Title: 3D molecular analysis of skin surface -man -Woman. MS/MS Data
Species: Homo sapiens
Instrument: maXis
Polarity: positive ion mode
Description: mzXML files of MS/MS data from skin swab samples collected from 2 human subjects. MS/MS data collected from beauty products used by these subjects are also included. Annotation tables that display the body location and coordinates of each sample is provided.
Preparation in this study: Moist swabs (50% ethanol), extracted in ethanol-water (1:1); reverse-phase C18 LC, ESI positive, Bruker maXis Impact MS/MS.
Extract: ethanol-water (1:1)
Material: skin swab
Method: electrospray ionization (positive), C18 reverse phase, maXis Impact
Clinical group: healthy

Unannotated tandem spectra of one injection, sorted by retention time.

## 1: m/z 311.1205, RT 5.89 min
311.123[100.0] 142.939[25.2] 251.080[17.8] 194.106[16.2] 293.212[14.9] 252.141[14.6] 244.044[14.2] 123.121[13.6] 199.065[13.6] 149.056[13.3] 184.136[13.3] 250.277[13.3] 293.177[13.3] 309.136[12.9] 124.998[12.6] 297.772[12.3] 277.216[12.0] 160.949[11.0]

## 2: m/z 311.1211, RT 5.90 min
311.125[100.0] 293.199[32.3] 155.114[21.8] 309.180[17.7] 274.331[16.7] 119.894[15.6] 135.120[14.3] 251.159[13.6] 263.202[13.3] 125.092[12.9] 135.081[12.9] 155.141[11.9] 288.916[11.9] 309.194[11.9] 182.804[11.6] 219.842[11.6] 142.938[11.2] 277.233[9.5]

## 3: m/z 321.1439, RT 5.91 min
319.226[100.0] 226.119[30.7] 245.230[28.8] 213.159[26.1] 255.264[24.2] 151.034[20.9] 241.937[19.6] 280.260[17.0] 278.225[16.3]

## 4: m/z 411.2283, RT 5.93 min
409.201[100.0] 402.170[86.3] 183.063[72.6] 150.101[69.9] 403.229[69.9] 381.278[64.4] 348.164[57.6] 369.157[57.6] 393.251[57.6] 343.124[56.2] 259.001[54.8] 393.208[54.8] 209.050[53.5] 400.065[50.7] 408.304[50.7] 409.081[50.7] 259.165[49.3] 335.703[49.3]

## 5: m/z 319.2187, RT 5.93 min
319.222[100.0] 299.162[25.7] 317.316[25.7] 184.236[21.0] 317.155[21.0] 245.225[18.8] 317.179[18.8] 209.119[18.4] 317.043[18.4] 279.188[16.9] 254.739[16.5] 313.224[16.2] 139.897[15.8] 135.052[14.3] 150.062[14.3] 301.161[14.3] 301.203[14.3] 263.224[13.6]

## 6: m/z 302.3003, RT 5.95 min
284.294[100.0] 285.297[31.3] 254.278[19.0] 266.282[16.6] 253.271[14.3] 294.142[12.0] 271.716[11.6] 109.109[11.1] 120.092[10.9] 240.271[10.4] 152.940[10.2] 103.054[10.0] 168.024[10.0] 146.095[9.8] 255.296[9.3] 187.064[9.1] 263.120[9.1] 212.097[8.6]

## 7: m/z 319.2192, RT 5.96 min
279.188[100.0] 301.154[85.1] 317.207[73.2] 299.153[67.2] 244.090[62.7] 275.126[62.7] 317.323[55.2] 161.125[47.8] 309.273[43.3] 149.132[40.3] 298.143[40.3] 224.851[9.0]

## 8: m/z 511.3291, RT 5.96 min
347.184[100.0] 261.177[94.5] 477.316[85.2] 258.279[81.5] 317.181[81.5] 469.236[81.5] 465.317[79.7] 355.260[77.8] 491.297[77.8] 357.420[76.0] 143.086[72.2] 193.095[70.4] 416.294[70.4] 509.336[70.4] 270.916[68.5] 383.208[68.5] 409.209[68.5] 477.268[68.5]

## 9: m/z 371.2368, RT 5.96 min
371.234[100.0] 255.230[83.0] 313.160[30.1] 170.908[27.3] 227.131[27.3] 95.082[26.7] 207.129[22.7] 256.241[22.7] 315.146[22.7] 322.381[22.2] 354.172[22.2] 369.383[21.6] 254.251[21.0] 107.081[20.5] 175.107[19.3] 344.231[19.3] 189.114[17.0] 311.131[17.0]

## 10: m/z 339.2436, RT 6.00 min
337.105[100.0] 337.238[18.3] 299.182[16.6] 317.181[8.9] 171.137[8.0] 251.733[7.6] 299.161[7.6] 149.127[7.1] 304.236[6.9] 125.094[6.6] 293.238[6.6] 107.048[6.2] 159.998[5.9] 337.166[5.9] 272.143[5.5] 287.068[5.4] 155.099[5.1] 321.206[5.1]

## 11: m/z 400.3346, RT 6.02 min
281.247[100.0] 226.213[50.0] 279.108[25.6] 393.152[24.4] 282.253[22.9] 383.761[22.5] 226.151[22.1] 221.823[20.9] 185.055[19.8] 368.687[19.4] 296.197[19.0] 290.213[18.6] 385.252[18.6] 390.206[18.6] 99.045[18.2] 323.289[18.2] 107.085[17.8] 382.698[17.8]

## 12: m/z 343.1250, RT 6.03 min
343.128[100.0] 255.234[48.8] 341.265[40.0] 308.294[35.6] 233.079[26.3] 299.166[24.4] 326.353[22.4] 191.145[21.9] 161.138[20.5] 105.031[19.5] 164.078[19.0] 310.173[19.0] 319.180[19.0] 341.213[19.0] 111.110[18.5] 327.321[18.5] 254.006[18.1] 295.133[17.6]

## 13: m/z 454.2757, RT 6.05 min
255.231[100.0] 256.234[96.1] 123.116[63.1] 183.103[58.2] 343.220[55.3] 399.910[53.4] 384.717[48.5] 192.990[46.6] 341.706[46.6] 342.089[45.6] 257.242[44.7] 351.246[38.8] 439.316[38.8] 324.231[37.9] 426.216[37.9] 333.220[35.0] 435.271[35.0] 149.054[34.0]

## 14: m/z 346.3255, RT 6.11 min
328.321[100.0] 310.308[59.4] 329.327[49.2] 96.078[26.6] 311.311[22.1] 235.140[19.7] 174.052[15.2] 248.836[15.2] 282.282[15.2] 344.164[15.2] 98.979[14.6] 130.141[14.6] 211.022[14.3] 299.316[14.3] 243.046[14.0] 327.255[13.7] 226.825[13.4] 300.922[13.1]

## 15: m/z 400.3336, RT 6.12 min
282.279[100.0] 296.296[52.2] 281.246[47.4] 398.323[22.4] 236.149[21.2] 283.283[20.8] 297.292[18.9] 257.111[17.3] 357.130[17.3] 398.391[17.0] 89.071[16.7] 135.114[15.7] 229.094[15.7] 221.038[14.8] 375.142[14.8] 257.149[14.4] 355.150[14.1] 373.121[13.8]

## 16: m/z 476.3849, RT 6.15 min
476.392[100.0] 283.263[58.2] 473.930[20.2] 194.997[18.8] 255.970[18.8] 470.513[18.4] 406.179[17.4] 433.305[16.3] 195.102[16.0] 414.164[16.0] 164.041[15.6] 398.204[15.2] 125.101[14.9] 238.113[14.9] 284.273[14.9] 429.299[14.5] 235.131[14.2] 91.056[13.8]

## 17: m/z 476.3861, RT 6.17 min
476.393[100.0] 283.266[44.4] 428.172[40.8] 259.004[35.2] 387.148[28.4] 429.173[26.8] 351.131[26.4] 274.021[21.6] 261.135[20.8] 227.197[19.2] 378.167[19.2] 113.061[18.8] 321.759[18.8] 243.112[18.4] 76.959[17.6] 131.088[17.6] 215.096[17.2] 422.718[17.2]

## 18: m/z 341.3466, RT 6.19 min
341.351[100.0] 296.297[40.4] 339.111[19.9] 164.074[16.7] 123.085[15.3] 322.311[15.3] 339.223[13.6] 325.260[13.2] 260.316[12.9] 163.069[12.5] 297.298[12.2] 317.181[12.2] 301.271[11.8] 233.155[11.2] 189.051[10.5] 281.918[9.8] 166.082[7.0] 327.000[6.3]

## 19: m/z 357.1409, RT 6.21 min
357.146[100.0] 332.197[14.0] 355.150[9.8] 314.181[8.8] 333.199[5.4] 313.184[5.0] 312.178[4.6] 209.986[4.2] 157.133[3.9] 306.772[3.7] 291.197[3.6] 316.186[3.4] 277.939[3.3] 163.153[3.1] 314.083[3.1] 355.191[3.1] 179.138[3.0] 315.135[3.0]

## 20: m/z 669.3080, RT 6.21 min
357.146[100.0] 358.151[37.7] 666.347[15.3] 375.158[14.9] 358.286[14.3] 355.152[12.4] 651.343[11.6] 535.282[11.2] 667.373[11.0] 534.637[10.6] 175.067[10.4] 233.073[10.4] 457.791[10.4] 309.178[10.2] 299.681[10.0] 663.422[10.0] 425.321[9.8] 151.075[9.6]

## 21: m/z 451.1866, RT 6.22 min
405.164[100.0] 428.176[67.9] 449.291[46.2] 426.151[41.8] 423.180[41.3] 387.157[40.2] 234.034[37.5] 446.189[34.2] 369.135[30.4] 278.998[29.9] 277.004[29.3] 266.070[27.7] 244.974[26.6] 407.167[26.6] 310.166[26.1] 336.158[26.1] 410.165[25.5] 430.173[25.5]

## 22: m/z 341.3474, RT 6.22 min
341.349[100.0] 296.296[30.8] 163.075[27.8] 189.207[20.7] 105.034[18.4] 167.115[18.4] 322.810[17.3] 251.238[16.5] 87.942[15.8] 339.113[15.8] 339.248[15.0] 325.181[14.7] 310.170[14.3] 142.872[13.9] 327.216[12.4] 127.126[12.0] 209.087[12.0] 272.290[12.0]

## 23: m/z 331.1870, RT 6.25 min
313.183[100.0] 253.212[65.2] 313.211[23.9] 195.145[21.3] 264.297[20.9] 314.194[19.6] 292.002[18.7] 315.181[17.8] 243.106[16.1] 309.802[14.8] 212.236[14.3] 91.052[13.5] 201.157[13.5] 228.074[12.6] 243.919[10.0] 294.279[7.8] 254.847[4.8]

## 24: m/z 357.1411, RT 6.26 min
355.152[100.0] 314.185[33.7] 211.132[19.0] 331.187[18.7] 171.012[15.0] 278.045[14.4] 307.979[13.5] 334.205[13.0] 332.192[12.1] 121.034[11.8] 269.251[11.8] 339.293[11.5] 179.224[11.2] 144.126[10.9] 163.077[10.7] 263.233[10.7] 183.138[10.4] 243.174[10.4]

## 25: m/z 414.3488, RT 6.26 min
295.266[100.0] 412.359[90.0] 279.128[80.0] 98.023[67.1] 392.194[64.3] 165.137[62.9] 111.116[61.4] 182.073[61.4] 185.128[58.6] 125.061[57.1] 412.251[55.7] 185.089[54.3] 261.209[51.4] 355.136[51.4] 373.160[51.4] 277.120[50.0] 269.179[47.1] 270.157[47.1]

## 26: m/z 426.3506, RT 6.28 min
308.296[100.0] 307.262[67.3] 357.149[47.5] 424.338[41.0] 424.304[28.6] 275.076[24.0] 146.080[21.6] 414.991[21.6] 310.305[20.7] 227.059[19.3] 159.118[18.9] 424.258[18.9] 100.078[18.4] 373.383[18.4] 384.159[18.4] 405.149[18.4] 117.071[18.0] 351.134[18.0]

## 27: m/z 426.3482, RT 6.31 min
308.292[100.0] 323.305[98.9] 322.305[94.2] 357.146[73.2] 417.053[67.5] 309.301[63.9] 96.978[62.8] 424.218[61.7] 95.051[60.5] 384.175[57.0] 121.918[55.9] 312.104[55.9] 355.436[52.3] 376.038[51.2] 95.080[50.0] 119.088[50.0] 146.080[50.0] 241.201[50.0]

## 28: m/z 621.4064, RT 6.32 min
357.149[100.0] 190.134[78.3] 365.128[75.4] 397.196[72.5] 602.318[72.5] 275.922[69.6] 415.272[69.6] 313.190[68.1] 131.083[65.2] 309.171[63.8] 603.477[63.8] 270.261[59.4] 377.204[59.4] 537.358[59.4] 343.157[56.6] 469.193[56.6] 619.391[56.6] 291.204[55.1]

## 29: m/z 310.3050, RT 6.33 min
203.180[100.0] 291.255[83.9] 118.076[74.2] 128.119[70.9] 207.218[70.9] 170.118[67.7] 237.963[64.5] 277.216[64.5] 139.126[62.9] 253.027[62.9] 240.240[58.1] 308.293[58.1] 119.086[56.4] 149.059[54.8] 209.116[54.8] 235.058[54.8] 195.047[53.2] 224.010[51.6]

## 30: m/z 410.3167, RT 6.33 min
326.122[100.0] 380.179[90.3] 348.654[85.5] 147.994[77.4] 131.085[75.8] 311.275[75.8] 225.006[74.2] 273.023[71.0] 293.211[71.0] 400.754[69.3] 264.268[66.1] 359.896[66.1] 405.185[61.3] 149.103[59.7] 195.031[59.7] 297.185[59.7] 357.051[59.7] 298.256[54.8]

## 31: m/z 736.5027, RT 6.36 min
402.356[100.0] 283.262[71.0] 403.358[40.0] 284.269[20.3] 395.840[14.7] 396.978[14.7] 693.280[14.7] 652.379[14.0] 702.401[13.7] 283.320[13.2] 404.374[13.0] 403.060[12.5] 710.405[12.2] 291.238[12.0] 395.195[12.0] 249.911[11.5] 393.701[11.5] 395.270[11.2]

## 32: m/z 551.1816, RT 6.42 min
149.060[100.0] 193.085[70.9] 341.105[56.3] 282.283[40.5] 210.122[36.1] 227.122[33.5] 209.147[32.3] 441.292[31.6] 214.101[31.0] 402.230[30.4] 150.064[29.7] 204.958[25.3] 392.253[24.7] 511.341[24.7] 463.194[23.4] 335.156[22.8] 549.306[22.8] 151.070[22.2]

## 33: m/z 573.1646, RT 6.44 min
573.171[100.0] 193.049[17.3] 365.147[11.4] 149.024[11.2] 287.210[11.0] 284.273[10.8] 288.283[10.8] 334.198[10.6] 384.717[10.4] 529.883[10.4] 313.076[10.2] 412.449[9.9] 313.276[9.7] 459.283[9.3] 547.808[9.1] 203.110[8.9] 513.359[8.6] 221.145[8.2]

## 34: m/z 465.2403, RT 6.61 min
385.294[100.0] 386.298[22.2] 442.196[14.3] 260.001[11.1] 458.161[8.5] 387.071[7.1] 277.001[6.6] 351.921[6.5] 419.178[6.3] 401.169[6.2] 424.185[6.2] 351.160[6.1] 297.051[6.0] 382.889[5.8] 462.334[5.8] 463.298[5.7] 179.107[5.6] 388.313[5.6]

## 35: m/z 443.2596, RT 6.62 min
363.310[100.0] 195.122[43.0] 364.311[35.8] 133.089[20.4] 365.160[20.4] 196.125[19.1] 213.138[13.7] 373.164[13.4] 381.290[12.6] 240.991[11.9] 84.938[11.6] 189.939[11.6] 228.206[11.6] 112.957[11.3] 113.078[11.3] 204.035[11.1] 231.208[11.1] 421.177[11.1]

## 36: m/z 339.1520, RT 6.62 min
339.157[100.0] 337.104[51.6] 105.032[24.8] 97.954[18.1] 296.177[17.7] 125.078[17.3] 137.129[16.9] 116.107[16.5] 197.876[16.5] 316.140[16.5] 142.941[16.1] 263.237[15.0] 245.928[14.6] 314.175[13.4] 324.324[13.0] 297.168[8.7] 321.274[8.7] 337.155[6.3]

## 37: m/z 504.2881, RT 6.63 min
283.267[100.0] 311.295[56.5] 441.158[51.4] 119.902[50.7] 220.202[44.9] 387.240[40.6] 222.138[38.4] 386.903[38.4] 371.160[36.2] 424.164[36.2] 439.196[36.2] 127.108[33.3] 495.276[33.3] 243.857[32.6] 262.217[32.6] 480.278[31.9] 486.255[31.9] 191.112[31.2]

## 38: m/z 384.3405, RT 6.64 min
283.265[100.0] 302.146[19.0] 336.122[17.1] 323.261[16.2] 187.127[15.9] 364.191[15.9] 269.915[15.3] 379.070[14.4] 374.326[14.1] 209.110[13.8] 139.115[13.5] 284.323[13.5] 345.214[13.2] 227.206[12.5] 271.146[12.2] 234.287[11.9] 278.045[11.3] 190.878[11.0]

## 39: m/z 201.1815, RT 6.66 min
201.184[100.0] 103.074[19.4] 189.774[19.4] 131.111[19.1] 157.805[17.0] 139.147[15.9] 121.102[14.8] 101.060[14.1] 163.145[14.1] 157.103[13.4] 117.083[13.1] 185.080[12.4] 159.146[8.8] 130.885[6.7] 199.234[4.9] 197.927[3.2]

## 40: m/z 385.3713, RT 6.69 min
324.322[100.0] 385.377[98.8] 325.327[29.3] 266.167[14.5] 272.100[14.3] 275.109[12.8] 284.270[12.8] 267.228[11.3] 314.140[11.3] 219.143[11.1] 351.257[11.1] 295.225[10.3] 308.178[10.3] 383.239[10.3] 327.227[9.9] 342.925[9.9] 367.293[9.9] 109.105[9.6]

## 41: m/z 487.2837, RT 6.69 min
407.335[100.0] 239.150[32.9] 410.328[28.5] 401.166[27.5] 408.332[26.0] 485.290[22.8] 419.170[22.5] 269.908[21.5] 384.145[19.6] 301.256[18.0] 409.346[17.1] 333.100[16.8] 352.321[16.5] 425.341[16.1] 442.198[16.1] 221.148[15.5] 240.145[15.5] 313.896[15.5]

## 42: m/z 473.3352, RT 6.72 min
372.703[100.0] 413.177[94.2] 454.255[86.5] 187.149[82.7] 369.203[80.7] 389.181[80.7] 412.158[76.9] 471.350[75.0] 112.917[73.0] 249.166[73.0] 452.128[73.0] 287.163[71.1] 373.218[71.1] 416.399[71.1] 147.075[69.2] 302.198[69.2] 436.343[69.2] 367.205[65.4]

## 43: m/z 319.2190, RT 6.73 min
125.101[100.0] 309.207[97.7] 175.162[88.6] 239.079[88.6] 317.337[84.1] 176.078[77.3] 277.176[68.2] 299.120[65.9] 317.199[65.9] 289.718[25.0] 313.911[20.5]

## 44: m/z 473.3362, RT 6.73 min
281.241[100.0] 404.184[89.8] 426.208[86.4] 131.086[83.0] 457.336[81.3] 451.155[76.2] 455.376[76.2] 426.438[72.9] 389.267[71.2] 261.892[67.8] 326.148[67.8] 365.149[66.1] 373.149[66.1] 438.124[66.1] 409.270[64.4] 430.187[62.7] 355.219[59.3] 140.850[57.6]

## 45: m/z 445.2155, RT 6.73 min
220.972[100.0] 443.296[71.4] 202.961[34.5] 442.267[33.6] 315.095[33.2] 333.089[29.1] 369.341[22.7] 407.155[22.3] 402.166[21.8] 363.294[21.4] 401.165[21.4] 437.200[21.4] 246.041[20.5] 365.147[20.5] 443.337[20.5] 255.127[20.0] 443.234[20.0] 382.231[19.5]

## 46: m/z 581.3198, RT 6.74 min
283.170[100.0] 494.249[86.5] 463.272[82.7] 383.161[80.8] 117.073[78.9] 263.085[76.9] 412.736[76.9] 559.008[76.9] 310.226[75.0] 335.232[75.0] 579.346[75.0] 156.956[73.1] 467.199[73.1] 560.661[73.1] 255.238[71.1] 319.215[71.1] 371.154[71.1] 561.349[67.3]

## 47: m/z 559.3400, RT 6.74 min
371.243[100.0] 415.244[84.0] 499.330[77.6] 541.332[69.1] 513.224[55.3] 171.101[54.2] 337.221[52.1] 183.057[51.1] 246.141[51.1] 539.986[51.1] 557.458[51.1] 151.112[48.9] 397.225[48.9] 481.328[48.9] 534.667[48.9] 541.389[48.9] 372.230[47.9] 481.740[47.9]

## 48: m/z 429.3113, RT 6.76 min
324.324[100.0] 325.328[57.8] 319.224[46.0] 309.276[45.1] 427.399[30.8] 310.314[28.7] 271.044[27.8] 371.156[24.1] 235.984[21.5] 99.042[20.3] 254.256[19.4] 413.274[19.0] 379.004[18.6] 229.287[17.7] 308.298[17.7] 375.772[17.7] 427.309[17.7] 137.981[17.3]

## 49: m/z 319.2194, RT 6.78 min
317.199[100.0] 286.930[59.1] 259.132[52.3] 191.140[42.0] 315.355[40.9] 307.086[38.6] 177.088[35.2] 241.111[35.2] 260.178[33.0] 121.069[31.8] 144.954[29.5] 255.894[15.9] 316.370[14.8] 242.256[12.5]

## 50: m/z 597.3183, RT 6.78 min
517.373[100.0] 595.379[83.7] 518.374[49.7] 519.364[23.2] 517.438[22.4] 267.184[18.6] 425.764[14.4] 595.809[13.7] 312.336[13.1] 480.060[13.1] 331.159[12.9] 184.128[12.6] 464.798[12.6] 577.415[12.6] 199.123[12.1] 497.386[12.1] 417.346[11.9] 496.398[11.6]

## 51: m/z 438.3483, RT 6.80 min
132.102[100.0] 425.920[72.5] 371.188[61.5] 110.957[60.4] 114.097[59.3] 331.174[59.3] 436.266[59.3] 247.269[53.8] 91.878[52.7] 115.102[52.7] 340.078[47.2] 189.163[46.1] 368.178[46.1] 417.240[46.1] 99.041[45.0] 404.492[45.0] 300.953[43.9] 398.232[43.9]

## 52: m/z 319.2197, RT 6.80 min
319.221[100.0] 171.038[10.2] 174.878[9.0] 317.003[8.7] 193.200[8.1] 225.984[7.9] 313.702[7.2] 317.205[7.2] 274.017[6.5] 253.134[6.1] 295.899[6.1] 231.947[5.9] 243.882[5.9] 215.031[5.5] 310.345[5.0] 263.757[4.4] 222.114[3.3] 196.881[0.9]

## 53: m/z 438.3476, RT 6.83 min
132.109[100.0] 184.049[67.4] 137.129[64.0] 354.176[62.8] 371.163[59.3] 370.964[57.0] 243.152[55.8] 328.312[53.5] 395.358[53.5] 400.376[52.3] 165.091[51.2] 325.232[50.0] 304.892[48.9] 323.289[48.9] 371.298[47.7] 279.228[46.5] 348.398[46.5] 401.189[46.5]

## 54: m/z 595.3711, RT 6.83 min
518.371[100.0] 509.272[96.0] 483.384[46.7] 517.363[43.4] 510.275[41.5] 243.124[40.8] 269.157[37.5] 316.221[37.5] 592.831[37.5] 473.995[36.2] 556.343[36.2] 215.087[35.5] 241.940[32.2] 154.928[31.6] 593.679[30.9] 171.061[30.3] 591.683[30.3] 184.106[29.6]

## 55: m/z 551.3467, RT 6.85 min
465.241[100.0] 520.809[53.6] 215.096[44.9] 232.126[42.7] 545.356[42.0] 544.915[40.6] 393.291[39.8] 493.271[36.9] 112.073[36.2] 127.039[36.2] 171.064[36.2] 201.098[36.2] 166.087[35.5] 254.137[35.5] 519.259[35.5] 199.099[34.1] 430.389[34.1] 205.808[33.3]

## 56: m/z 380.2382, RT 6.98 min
341.215[100.0] 359.224[59.3] 360.222[39.0] 328.672[34.3] 378.247[33.7] 377.751[32.6] 155.099[30.8] 208.124[30.8] 285.156[29.1] 342.225[27.9] 377.320[27.9] 124.147[25.6] 145.103[25.6] 245.080[24.4] 331.186[24.4] 344.264[23.8] 339.033[23.3] 358.199[23.3]

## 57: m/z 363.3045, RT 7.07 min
195.124[100.0] 133.086[25.3] 107.071[19.2] 177.109[16.2] 281.249[15.6] 183.224[12.5] 361.361[11.4] 162.972[11.0] 213.999[10.6] 151.096[10.2] 361.280[9.9] 354.240[9.7] 155.114[8.9] 113.133[8.8] 213.219[8.8] 309.245[8.8] 320.290[8.8] 257.248[8.6]

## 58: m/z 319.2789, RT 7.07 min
151.096[100.0] 133.085[90.5] 107.069[30.0] 257.248[23.5] 152.099[22.5] 316.246[21.0] 170.204[20.5] 134.085[20.0] 153.103[20.0] 222.850[20.0] 111.116[19.5] 195.095[19.5] 220.175[18.0] 220.146[14.0] 222.892[5.5]

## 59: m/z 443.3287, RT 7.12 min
443.333[100.0] 325.307[9.4] 326.316[6.3] 405.967[5.0] 281.250[4.2] 342.394[4.2] 168.040[4.0] 205.160[4.0] 299.264[4.0] 242.916[3.8] 441.320[3.8] 163.150[3.7] 184.101[3.7] 441.279[3.6] 362.268[3.5] 289.362[3.5] 385.182[3.5] 235.785[3.4]

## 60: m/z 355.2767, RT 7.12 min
355.278[100.0] 331.301[10.6] 332.297[9.3] 150.916[9.1] 142.940[7.3] 274.182[7.0] 353.207[6.3] 248.918[6.0] 353.173[6.0] 313.286[5.9] 270.985[5.8] 284.800[5.5] 231.196[5.1] 224.145[5.0] 279.225[5.0] 291.258[5.0] 336.202[4.8] 99.063[4.6]

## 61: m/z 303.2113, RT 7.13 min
145.086[100.0] 301.227[25.8] 201.157[23.1] 248.156[22.6] 121.001[17.7] 202.155[17.2] 301.282[17.2] 139.933[14.5] 146.090[12.7] 283.250[9.5]

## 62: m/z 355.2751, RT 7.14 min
353.256[100.0] 338.322[75.6] 170.217[69.6] 251.756[62.2] 163.079[59.8] 142.943[58.6] 313.295[58.6] 128.030[57.3] 331.304[57.3] 120.070[53.7] 214.206[53.7] 330.128[53.7] 347.036[52.4] 297.277[50.0] 315.180[48.8] 195.209[47.6] 315.136[46.4] 205.074[45.1]

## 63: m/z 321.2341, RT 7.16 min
319.224[100.0] 280.207[52.9] 206.834[51.8] 281.254[48.2] 149.129[47.0] 183.869[47.0] 145.091[45.9] 207.140[41.2] 108.999[38.8] 303.227[36.5] 201.151[34.1] 318.217[27.1] 147.124[12.9] 287.260[5.9]

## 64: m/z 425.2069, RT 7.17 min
385.182[100.0] 383.178[44.3] 327.220[41.5] 423.237[35.2] 423.345[32.4] 288.926[30.7] 323.021[29.0] 377.019[28.4] 415.657[28.4] 417.025[27.3] 302.157[26.7] 244.128[25.6] 297.209[25.6] 360.750[25.6] 407.311[25.0] 167.092[24.4] 248.231[24.4] 128.986[22.7]

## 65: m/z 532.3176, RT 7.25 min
532.324[100.0] 311.293[19.3] 102.089[12.8] 509.300[9.3] 523.515[8.6] 410.253[8.1] 222.043[7.8] 396.086[7.7] 509.618[7.7] 208.828[7.4] 399.997[7.1] 232.132[7.0] 312.298[7.0] 402.246[7.0] 491.222[6.7] 245.093[6.5] 378.175[6.5] 255.232[6.2]

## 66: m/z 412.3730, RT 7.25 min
412.379[100.0] 311.293[61.5] 312.288[23.9] 409.763[20.1] 97.103[12.2] 247.241[11.9] 133.105[11.7] 109.105[10.8] 252.764[10.4] 285.199[10.0] 395.360[10.0] 333.304[9.7] 257.016[9.3] 276.928[9.3] 371.140[9.3] 135.118[9.1] 311.173[9.1] 353.278[9.1]

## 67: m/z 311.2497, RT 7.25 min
311.253[100.0] 107.884[23.8] 133.073[21.5] 183.189[21.1] 198.975[20.6] 243.938[17.0] 226.945[16.6] 304.875[16.6] 76.897[16.1] 277.252[16.1] 309.220[15.7] 291.024[14.4] 287.149[13.9] 294.094[13.9] 309.136[13.5] 124.108[12.6] 269.202[12.6] 287.307[12.6]

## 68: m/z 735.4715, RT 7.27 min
733.297[100.0] 135.081[85.1] 505.068[82.1] 450.800[79.1] 723.220[74.6] 500.151[73.1] 642.882[71.6] 479.288[67.2] 546.253[67.2] 353.237[65.7] 253.144[62.7] 664.376[61.2] 733.424[59.7] 356.329[56.7] 733.478[56.7] 219.160[55.2] 385.176[55.2] 451.252[53.8]

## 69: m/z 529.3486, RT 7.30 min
527.388[100.0] 509.425[34.0] 451.349[31.0] 505.292[30.0] 510.967[28.9] 527.781[27.9] 529.342[27.4] 519.873[26.4] 257.178[25.9] 226.960[24.4] 221.157[23.4] 526.347[23.4] 184.982[22.3] 508.841[22.3] 323.253[21.3] 339.300[21.3] 123.906[20.8] 213.166[20.8]

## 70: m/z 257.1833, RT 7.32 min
257.187[100.0] 219.166[27.8] 246.028[25.7] 230.086[23.5] 189.125[21.9] 160.033[19.3] 150.010[16.0] 105.070[13.4] 207.137[9.1]

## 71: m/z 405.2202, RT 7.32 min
325.268[100.0] 326.272[20.4] 308.238[18.8] 189.144[17.3] 226.214[13.6] 314.288[13.3] 194.134[13.0] 353.236[13.0] 388.215[13.0] 396.221[12.7] 405.221[12.7] 337.115[12.0] 228.203[11.7] 209.868[11.1] 385.752[11.1] 403.352[11.1] 344.426[10.5] 327.278[9.9]

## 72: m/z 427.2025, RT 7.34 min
142.935[100.0] 111.085[76.8] 383.391[68.2] 319.308[64.6] 419.333[63.4] 215.198[62.2] 311.294[61.0] 226.220[56.1] 273.027[56.1] 385.190[56.1] 309.280[54.9] 321.138[54.9] 338.351[54.9] 211.147[53.6] 209.114[50.0] 347.306[50.0] 245.255[47.5] 353.184[46.3]

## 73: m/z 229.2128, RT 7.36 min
174.160[100.0] 105.972[86.7] 139.122[83.3] 111.076[81.7] 118.962[80.0] 147.960[80.0] 131.104[78.3] 135.120[66.6] 145.924[60.0] 191.167[58.4] 211.164[58.4] 109.103[56.7] 119.088[56.7] 191.142[55.0] 117.087[51.7] 145.127[51.7] 124.123[35.0] 129.083[21.7]

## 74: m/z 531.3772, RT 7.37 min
531.385[100.0] 529.342[12.8] 529.381[9.0] 149.134[7.0] 497.324[7.0] 446.950[6.9] 508.985[6.9] 324.349[6.4] 411.306[6.0] 309.207[5.8] 337.223[5.7] 367.083[5.7] 502.504[5.6] 511.354[5.6] 233.082[5.4] 330.215[5.3] 327.191[5.2] 468.060[5.2]
